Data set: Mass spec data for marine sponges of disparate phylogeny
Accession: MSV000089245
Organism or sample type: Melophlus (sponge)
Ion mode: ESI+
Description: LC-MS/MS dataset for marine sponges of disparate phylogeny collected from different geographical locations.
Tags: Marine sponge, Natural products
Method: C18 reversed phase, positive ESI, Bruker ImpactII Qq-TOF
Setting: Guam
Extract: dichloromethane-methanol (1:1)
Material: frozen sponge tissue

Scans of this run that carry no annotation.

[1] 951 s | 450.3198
- 448.3402;1.00
- 450.3195;0.49

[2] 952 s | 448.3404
- 104.0706;0.04
- 448.3401;1.00

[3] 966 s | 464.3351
- 464.3345;1.00

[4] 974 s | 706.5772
- 115.0871;0.05
- 168.0782;0.03
- 184.0732;1.00
- 185.0764;0.05
- 338.2691;0.10
- 339.2735;0.12
- 340.2754;0.04
- 360.2504;0.08
- 364.2850;0.06
- 365.2880;0.12
- 366.2953;0.07
- 372.2522;0.09
- 706.5746;0.21

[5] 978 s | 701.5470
- 128.0706;0.10
- 154.0498;0.12
- 172.0604;0.05
- 184.0734;0.05
- 338.2691;0.41
- 339.2727;0.09
- 346.2747;0.04
- 360.2517;0.05
- 361.2545;0.04
- 364.2846;1.00
- 365.2884;0.25
- 366.2911;0.03

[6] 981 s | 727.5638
- 128.0706;0.08
- 154.0500;0.11
- 168.0782;0.08
- 172.0603;0.04
- 184.0732;0.95
- 346.2745;0.03
- 360.2509;0.10
- 361.2547;0.05
- 364.2848;1.00
- 365.2885;0.23
- 366.2933;0.03
- 374.2666;0.16
- 375.2703;0.05
- 386.2669;0.14
- 387.2698;0.10
- 392.3142;0.13

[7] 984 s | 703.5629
- 184.0734;0.14
- 338.2692;0.05
- 352.2848;1.00
- 353.2881;0.21
- 364.2850;0.07

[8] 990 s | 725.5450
- 104.0709;0.03
- 364.2849;0.13
- 374.2667;1.00
- 375.2704;0.23

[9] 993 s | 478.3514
- 478.3508;1.00

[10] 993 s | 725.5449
- 104.0709;0.05
- 184.0736;0.03
- 364.2850;0.13
- 370.3315;0.04
- 374.2665;1.00
- 375.2701;0.24

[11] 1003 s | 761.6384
- 184.0733;0.54
- 185.0764;0.03
- 392.3138;1.00
- 393.3173;0.24
- 394.3208;0.03

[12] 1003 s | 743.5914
- 104.0710;0.13
- 168.0780;0.06
- 184.0732;0.65
- 370.3315;0.11
- 371.3339;0.06
- 374.2667;0.05
- 392.3134;1.00
- 393.3170;0.22

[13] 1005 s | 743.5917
- 104.0702;0.05
- 168.0790;0.07
- 184.0734;1.00
- 185.0777;0.03
- 392.3145;0.23
- 393.3172;0.05
- 589.5193;0.05

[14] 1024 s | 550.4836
- 85.0289;0.50
- 144.1025;0.05
- 533.2797;0.05
- 550.4835;1.00

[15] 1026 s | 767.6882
- 104.0707;1.00
- 105.0741;0.04
- 118.0864;0.04
- 168.0786;0.05
- 184.0733;0.39
- 384.3471;1.00
- 385.3505;0.24
- 406.3296;0.03

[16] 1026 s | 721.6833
- 104.0708;0.77
- 124.9996;0.04
- 184.0733;1.00
- 185.0761;0.06
- 366.3006;0.04
- 367.3049;0.04
- 384.3474;0.71
- 385.3509;0.17
- 550.5562;0.04
- 563.5039;0.05
- 718.5740;0.08
- 719.5803;0.04

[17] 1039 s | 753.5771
- 86.0969;0.04
- 104.0703;0.08
- 146.9815;0.03
- 168.0787;0.09
- 184.0735;0.80
- 185.0767;0.10
- 186.0768;0.03
- 384.3480;0.05
- 388.2823;1.00
- 389.2852;0.23
- 390.2905;0.04
- 749.6249;0.08
- 750.6226;0.05

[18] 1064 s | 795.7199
- 104.0706;0.31
- 168.0785;0.03
- 184.0730;1.00
- 185.0761;0.05
- 398.3630;0.36
- 399.3658;0.10

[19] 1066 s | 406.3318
- 128.0706;0.15
- 140.0701;0.13
- 154.0498;0.33
- 172.0602;0.13
- 182.0809;0.05
- 406.3317;1.00

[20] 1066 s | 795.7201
- 104.0705;0.11
- 125.0000;0.03
- 184.0731;1.00
- 185.0761;0.05
- 398.3631;0.10

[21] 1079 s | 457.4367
- 104.0709;0.24
- 118.0862;1.00
- 412.3786;0.85
- 413.3824;0.22

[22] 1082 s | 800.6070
- 104.1073;0.12
- 132.1019;0.03
- 184.0733;1.00
- 185.0764;0.07
- 798.6371;0.07
- 800.6058;0.14

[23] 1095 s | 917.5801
- 184.0733;0.75
- 185.0755;0.04
- 551.2658;1.00
- 552.2716;0.53
- 553.2748;0.14
- 579.2606;0.04
- 607.2551;0.07
- 639.2825;0.17
- 640.2869;0.06
- 830.5703;0.07
- 917.5792;0.62

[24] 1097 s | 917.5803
- 184.0731;0.77
- 551.2651;1.00
- 552.2710;0.62
- 553.2740;0.18
- 579.2615;0.06
- 607.2563;0.07
- 639.2801;0.20
- 640.2854;0.08
- 830.5693;0.07
- 831.5771;0.04
- 917.5791;0.65

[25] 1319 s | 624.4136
- 126.0542;0.06
- 477.9885;0.03
- 540.0071;0.08
- 622.0299;1.00
- 624.4147;0.18

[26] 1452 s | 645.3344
- 126.0543;0.29
- 138.0539;0.15
- 144.0646;0.07
- 168.0649;0.10
- 186.0752;0.19
- 204.0858;1.00
- 205.0892;0.09
- 366.1407;0.08
- 503.4457;0.09
- 528.1935;0.08
